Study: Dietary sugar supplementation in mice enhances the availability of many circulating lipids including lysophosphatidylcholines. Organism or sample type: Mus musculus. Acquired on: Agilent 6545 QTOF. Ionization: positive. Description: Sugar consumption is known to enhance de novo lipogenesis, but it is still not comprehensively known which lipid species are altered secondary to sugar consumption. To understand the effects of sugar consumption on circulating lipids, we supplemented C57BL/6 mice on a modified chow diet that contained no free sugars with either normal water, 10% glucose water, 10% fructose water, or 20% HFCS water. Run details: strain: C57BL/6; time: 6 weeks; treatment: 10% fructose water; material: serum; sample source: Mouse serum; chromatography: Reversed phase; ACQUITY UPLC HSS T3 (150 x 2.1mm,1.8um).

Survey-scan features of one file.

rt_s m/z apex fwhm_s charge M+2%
1307 868.7 3.5e2 4 - -
1307 440.4 2.8e2 3 - -
1309 683.6 6.2e2 5 - -
1310 657.6 9.3e2 6 1 -
1310 652.6 4.3e2 4 - -
1311 735.6 3.2e2 9 - -
1312 783.6 6.4e2 8 - -
1312 748.6 3.4e2 8 - -
1313 652.7 4.4e2 3 - -
1313 772.7 4.1e2 4 - -
1313 752.6 3.5e2 7 - -
1314 736.6 1.3e3 9 1 -
1314 669.5 4.7e2 15 - -
1314 674.6 4.4e2 4 - -
1314 695.6 4.8e2 10 - -
1315 370.4 3.4e2 2 - -
1319 686.6 4.4e2 11 - -
1320 664.7 3.7e2 5 - -
1322 672.6 8.8e2 2 - -
1322 727.5 7.8e2 9 1 -
1322 734.6 6.0e2 7 - -
1322 776.7 1.3e3 10 1 -
1322 790.7 3.8e2 7 - -
1323 935.3 1.6e3 5 1 25
1323 748.6 3.8e2 32 - -
1323 671.6 1.7e3 9 - -
1323 370.4 8.1e2 11 - -
1323 303.2 4.5e2 6 - -
1325 672.6 7.6e2 5 - -
1325 383.3 1.1e3 6 - -
1325 288.9 3.2e2 5 - -
1326 936.6 3.4e2 5 - -
1326 748.5 3.1e2 7 - -
1326 484.4 4.4e2 84 - -
1327 961.7 4.9e2 6 1 -
1327 706.6 4.0e2 4 - -
1327 940.7 1.3e3 5 1 27
1327 945.7 1.1e3 5 1 -
1327 367.3 6.8e2 14 - -
1328 798.7 7.3e2 6 1 -
1328 812.7 3.6e2 3 - -
1328 1011.8 2.9e2 6 - -
1329 996.7 4.4e2 5 - -
1329 990.8 6.6e2 7 1 -
1330 733.6 5.0e2 11 - -
1330 995.7 6.6e2 5 - -
1331 766.7 5.9e2 6 - -
1332 762.7 4.0e2 3 - -
1332 724.7 5.6e2 6 - -
1332 864.6 3.1e2 5 - -
1333 284.3 2.9e2 4 - -
1334 685.6 5.5e2 6 - -
1334 701.6 4.2e2 4 - -
1334 752.7 6.3e2 5 - -
1335 688.6 1.3e3 13 1 -
1335 637.6 5.5e2 10 - -
1335 703.5 3.0e2 5 - -
1335 647.6 3.8e2 5 - -
1336 716.4 4.0e2 71 - -
1336 752.7 7.1e2 4 - -
1336 216.9 2.8e2 5 - -
1338 987.7 4.9e2 9 - -
1338 753.7 3.5e2 7 - -
1338 822.7 5.2e2 5 1 -
1338 773.6 2.8e2 2 - -
1338 623.5 2.8e2 3 - -
1339 633.6 7.6e2 6 1 -
1339 628.6 3.8e2 3 - -
1339 971.7 1.6e3 8 1 28
1339 757.6 1.2e3 6 1 -
1339 833.6 8.9e2 5 1 -
1339 853.7 4.2e2 3 - -
1339 988.7 3.7e2 7 - -
1339 284.3 2.8e2 3 - -
1340 795.6 1.4e3 5 1 -
1340 839.7 9.8e2 6 1 -
1340 916.7 9.6e2 11 1 -
1340 654.6 7.9e2 8 1 -
1340 798.7 4.0e2 6 - -
1340 1016.8 5.7e2 5 - -
1340 197.1 4.6e2 4 - -
1340 1036.8 4.6e2 6 1 -
1340 501.4 2.8e2 5 - -
1341 1021.7 4.9e2 5 1 -
1341 671.6 3.8e2 4 - -
1341 921.7 7.3e2 11 1 -
1341 890.7 4.6e2 6 - -
1341 792.6 3.0e2 2 - -
1342 709.6 1.7e3 6 1 23
1342 1017.8 5.1e2 4 - -
1342 731.6 4.3e2 3 - -
1342 659.6 1.5e3 15 1 -
1343 319.2 6.5e2 5 - -
1343 895.7 3.9e2 7 - -
1344 685.6 3.5e2 4 - -
1344 986.8 3.3e2 9 - -
1348 440.4 4.4e2 6 - -
1348 1013.7 5.1e2 7 - -
1348 757.6 3.1e2 2 - -
1349 997.7 1.3e3 8 1 -
1349 1062.8 4.8e2 6 1 -
1350 1026.9 5.8e2 7 - -
1350 721.6 4.7e2 5 - -
1350 1014.7 4.0e2 6 - -
1350 982.3 1.7e3 5 1 -
1350 663.6 1.6e3 3 1 -
1351 980.3 1.6e3 6 1 -
1351 1012.8 1.4e3 8 - -
1351 1007.3 9.7e2 5 1 -
1351 999.7 3.9e2 7 - -
1351 709.6 1.3e3 6 1 -
1351 295.2 1.1e3 7 - -
1351 688.6 4.5e2 4 - -
1351 319.2 3.4e2 2 - -
1352 369.4 1.4e3 7 - -
1352 370.4 6.3e2 5 - -
1352 277.2 6.3e2 7 - -
1352 735.6 4.3e2 4 - -
1352 820.6 3.4e2 5 - -
1352 1013.8 1.0e3 7 1 -
1352 1027.9 4.6e2 5 - -
1353 963.7 9.8e2 7 - -
1353 283.3 8.3e2 22 - -
1353 707.6 5.0e2 6 - -
1353 760.5 4.8e2 211 - -
1353 893.7 4.6e2 2 - -
1354 284.3 3.5e2 19 - -
1354 964.7 6.6e2 9 - -
1356 529.5 4.2e2 4 - -
1357 897.7 1.1e3 15 1 -
1357 962.8 5.0e2 16 1 -
1357 867.7 4.8e2 12 - -
1357 711.6 4.0e2 11 - -
1358 283.3 1.1e3 5 - -
1358 227.0 4.0e2 10 - -
1358 872.7 2.9e2 6 - -
1359 892.7 1.4e3 17 1 -
1359 866.7 8.5e2 8 - -
1359 689.6 5.2e2 10 - -
1359 936.6 4.1e2 7 - -
1360 871.7 5.6e2 8 - -
1360 383.3 1.0e3 6 - -
1360 776.7 6.0e2 2 - -
1362 515.4 4.1e2 15 - -
1362 980.6 2.7e2 4 - -
1362 989.7 1.1e3 7 1 -
1362 995.8 8.6e2 7 1 -
1362 1053.9 5.9e2 7 1 -
1364 1052.9 7.8e2 6 - -
1364 528.4 4.9e2 45 - -
1364 440.4 3.8e2 6 - -
1364 963.8 3.3e2 8 - -
1365 939.7 6.5e2 8 1 -
1365 1002.8 6.2e2 11 1 -
1365 776.7 5.1e2 7 1 -
1365 764.7 2.8e2 3 - -
1365 678.5 3.3e2 5 - -
1366 665.6 3.1e2 8 - -
1366 487.4 3.1e2 4 - -
1366 733.6 4.4e2 4 - -
1366 921.8 3.7e2 8 - -
1367 713.6 3.2e2 9 - -
1367 766.7 1.0e3 4 1 -
1367 687.6 5.5e2 7 1 -
1368 792.6 2.8e2 7 - -
1368 283.3 7.7e2 9 - -
1368 848.5 5.0e2 154 - -
1369 716.4 4.3e2 25 - -
1369 1015.8 1.4e3 3 - -
1369 766.7 8.7e2 3 - -
1370 730.6 6.7e2 8 - -
1370 800.7 4.5e2 11 1 -
1370 687.6 7.4e2 11 - -
1370 736.6 5.1e2 10 - -
1370 936.6 2.9e2 3 - -
1371 1016.8 7.1e2 5 - -
1371 672.4 3.3e2 10 - -
1371 1040.9 4.8e2 7 - -
1371 735.6 4.4e2 10 - -
1371 682.7 4.2e2 6 - -
1372 952.7 3.4e2 3 - -
1372 1054.3 1.8e3 4 1 -
1372 842.7 6.2e2 13 1 -
1372 1021.8 4.4e2 5 - -
1372 1017.7 3.4e2 5 - -
1373 1064.9 1.2e3 5 1 -
1373 1082.3 1.0e3 5 1 -
1373 1081.3 8.6e2 5 - -
1373 1052.9 3.2e2 3 - -
1373 478.4 3.0e2 4 - -
1374 1028.9 1.7e3 7 1 -
1374 283.3 8.7e2 11 - -
1374 1078.9 4.3e2 4 1 -
1374 1034.7 3.3e2 5 - -
1374 973.8 3.2e2 4 - -
1375 952.7 4.1e2 11 - -
1375 985.8 3.2e2 6 - -
1375 965.7 1.2e3 9 1 -
1375 812.6 3.5e2 2 - -
1377 869.7 1.3e3 13 - -
1377 792.6 4.3e2 4 - -
1378 823.7 3.1e2 3 - -
1378 792.7 5.2e2 11 - -
1378 707.6 5.0e2 9 - -
1378 745.8 4.0e2 6 - -
1379 873.7 1.1e3 12 1 -
1379 938.8 8.8e2 14 1 -
1379 711.6 7.9e2 10 1 -
1379 915.7 6.8e2 9 1 -
1379 952.8 4.3e2 3 - -
1379 776.7 1.5e3 4 - -
1380 978.8 1.7e3 3 1 23
1380 367.3 7.8e2 4 - -
1380 284.3 3.6e2 8 - -
1380 529.4 3.1e2 7 - -
1381 850.7 4.9e2 9 - -
1381 996.8 1.0e3 7 - -
1381 932.8 5.7e2 17 - -
1381 984.7 4.4e2 4 - -
1381 500.5 3.5e2 3 - -
1382 928.8 4.7e2 7 - -
1382 889.8 3.1e2 11 - -
1382 1054.9 1.4e3 4 - -
1382 914.8 1.1e3 11 - -
1382 1056.9 3.9e2 3 - -
1382 321.2 3.8e2 3 - -
1383 283.3 1.0e3 14 - -
1383 790.7 6.6e2 10 1 -
1383 776.7 1.8e3 6 1 22
1383 997.8 1.4e3 5 1 -
1383 706.6 8.3e2 10 - -
1383 974.8 3.0e2 2 - -
1383 672.4 3.0e2 6 - -
1384 845.7 1.5e3 10 1 -
1384 1055.9 8.9e2 5 - -
1384 762.6 6.6e2 10 1 -
1384 1001.8 3.4e2 6 - -
1384 818.7 7.7e2 12 1 -
1384 929.8 4.6e2 4 - -
1385 722.6 1.4e3 3 1 -
1385 849.7 8.2e2 8 - -
1385 888.8 5.0e2 13 - -
1385 993.7 4.5e2 11 - -
1385 736.7 5.2e2 5 1 -
1386 915.8 8.9e2 9 - -
1386 487.4 4.5e2 38 - -
1386 748.5 4.3e2 64 - -
1386 657.5 3.7e2 2 - -
1386 936.6 3.3e2 14 - -
1386 478.4 3.1e2 8 - -
1386 823.7 2.9e2 5 - -
1386 876.7 1.5e3 14 - -
1386 924.8 3.9e2 5 - -
1386 440.4 3.9e2 23 - -
1386 885.7 3.8e2 3 - -
1387 967.8 1.4e3 3 - -
1387 954.8 1.1e3 7 - -
1387 980.8 7.8e2 3 - -
1387 943.7 5.0e2 9 - -
1387 941.7 1.1e3 11 - -
1387 880.7 9.4e2 5 1 -
1387 950.8 7.4e2 8 - -
1388 908.7 7.3e2 3 1 -
1388 891.7 2.9e2 6 - -
1388 984.7 2.9e2 2 - -
1388 1022.8 3.9e2 4 - -
1388 961.8 3.5e2 3 - -
1389 942.7 8.4e2 7 - -
1389 976.8 3.7e2 5 - -
1389 955.9 1.1e3 14 - -
1389 1010.7 5.7e2 12 1 -
1390 1128.3 1.2e3 5 1 -
1390 1156.3 8.1e2 5 1 -
1390 1155.3 6.5e2 5 - -
1390 1019.8 6.7e2 2 - -
1390 983.7 4.3e2 9 - -
1390 943.8 3.0e2 6 - -
1391 284.3 3.6e2 22 - -
1391 954.8 1.4e3 10 - -
1392 980.9 9.5e2 5 - -
1392 956.9 3.5e2 12 - -
1392 766.7 7.5e2 4 1 -
1392 968.7 6.4e2 8 1 -
1392 1009.7 3.2e2 6 - -
1393 877.7 5.8e2 13 - -
1393 687.6 4.5e2 5 - -
1393 1036.7 3.6e2 5 - -
1393 672.4 2.9e2 3 - -
1393 682.6 7.6e2 7 1 -
1393 515.4 5.7e2 36 - -
1393 908.7 4.7e2 10 - -
1393 700.6 4.3e2 5 - -
1393 891.7 3.1e2 5 - -
1394 974.8 1.2e3 7 1 -
1394 858.8 4.5e2 7 - -
1394 849.7 3.7e2 3 - -
1394 770.7 6.1e2 5 - -
1395 928.8 4.2e2 7 - -
1395 743.6 1.3e3 6 1 -
1396 808.7 8.5e2 6 1 -
1396 892.5 4.7e2 108 - -
1396 369.4 1.6e3 22 1 -
1397 283.3 9.3e2 9 - -
1397 820.7 1.1e3 2 - -
1397 768.7 3.3e2 10 - -
1397 864.6 3.0e2 2 - -
1398 529.5 3.4e2 8 - -
1398 908.8 6.0e2 3 - -
1398 995.8 4.7e2 5 - -
1398 885.8 3.0e2 5 - -
1399 979.8 4.2e2 7 - -
1399 864.8 4.0e2 3 - -
1399 917.7 8.7e2 7 1 -
1400 794.7 7.0e2 7 1 -
1400 986.7 6.8e2 6 - -
1400 952.8 4.3e2 8 - -
1400 998.8 1.0e3 5 1 -
1400 825.7 7.6e2 5 1 -
1400 977.8 7.0e2 14 - -
1400 1012.7 5.3e2 8 1 -
1400 937.7 4.5e2 10 - -
1400 964.8 3.6e2 4 - -
1401 890.8 1.7e3 6 1 28
1401 943.7 1.0e3 6 1 -
1401 1042.9 7.1e2 9 1 -
1401 930.8 4.5e2 4 - -
1401 934.8 7.7e2 6 - -
1402 932.9 8.7e2 5 - -
1402 995.9 6.5e2 9 - -
1403 1231.3 6.4e2 5 - -
1403 867.7 4.9e2 4 - -
1403 1056.9 3.1e2 5 - -
1404 1202.3 1.1e3 4 1 -
1404 1229.3 6.2e2 3 1 -
1404 1233.3 3.4e2 4 - -
1405 893.7 1.0e3 6 1 -
1405 935.7 6.2e2 11 1 -
1405 1232.3 5.0e2 4 - -
1406 928.8 1.0e3 7 1 -
1406 962.7 7.2e2 7 1 -
1406 575.5 6.5e2 6 - -
1406 914.8 4.8e2 4 - -
1406 913.8 3.9e2 4 - -
1406 1035.9 3.6e2 8 - -
1406 1022.0 6.2e2 4 1 -
1406 934.9 5.8e2 5 1 -
1406 1037.0 3.8e2 3 - -
1407 283.3 6.9e2 3 - -
1407 955.9 4.5e2 5 - -
1407 920.7 3.3e2 6 - -
1408 980.9 1.3e3 3 - -
1408 884.8 5.0e2 8 1 -
1408 782.7 3.5e2 6 - -
1408 714.6 9.8e2 10 1 -
1408 996.9 3.7e2 2 - -
1408 878.8 3.1e2 5 - -
1409 943.7 9.9e2 6 - -
1409 979.8 5.5e2 2 - -
1409 978.8 5.3e2 7 - -
1409 754.7 5.0e2 6 - -
1409 964.8 4.4e2 5 - -
1409 784.7 3.5e2 5 - -
1409 963.8 3.4e2 5 - -
1409 915.8 2.9e2 8 - -
1409 792.6 2.8e2 7 - -
1410 1004.9 4.1e2 4 - -
1410 1012.7 5.3e2 7 1 -
1411 952.8 7.8e2 7 - -
1411 936.8 7.4e2 7 1 -
1411 808.7 5.3e2 8 1 -
1411 429.4 4.5e2 12 - -
1411 1011.7 2.8e2 3 - -
1411 440.4 4.2e2 21 - -
1411 1038.7 3.2e2 3 - -
1412 834.8 1.3e3 6 1 -
1412 1044.9 5.1e2 16 1 -
1412 905.8 4.4e2 5 - -
1413 1126.0 4.6e2 3 1 -
1413 529.5 2.8e2 6 - -
1413 284.3 4.6e2 9 - -
1414 528.6 4.7e2 4 - -
1414 931.9 1.0e3 5 - -
1414 865.7 7.5e2 4 - -
1414 515.4 6.3e2 9 - -
1414 1001.8 3.4e2 6 - -
1415 1304.4 6.4e2 4 1 -
1415 891.7 5.4e2 4 1 -
1415 487.4 4.3e2 10 - -
1416 1276.4 7.9e2 5 1 -
1416 283.3 1.0e3 9 - -
1416 961.7 4.5e2 5 1 -
1417 1303.4 5.1e2 4 - -
1417 1011.9 4.6e2 5 - -
1417 429.4 3.8e2 13 - -
1417 1307.4 3.5e2 3 - -
1417 792.6 3.2e2 3 - -
1417 945.7 9.5e2 6 - -
1417 1000.8 3.8e2 7 - -
1417 1015.7 3.2e2 4 - -
1418 939.8 4.6e2 16 1 -
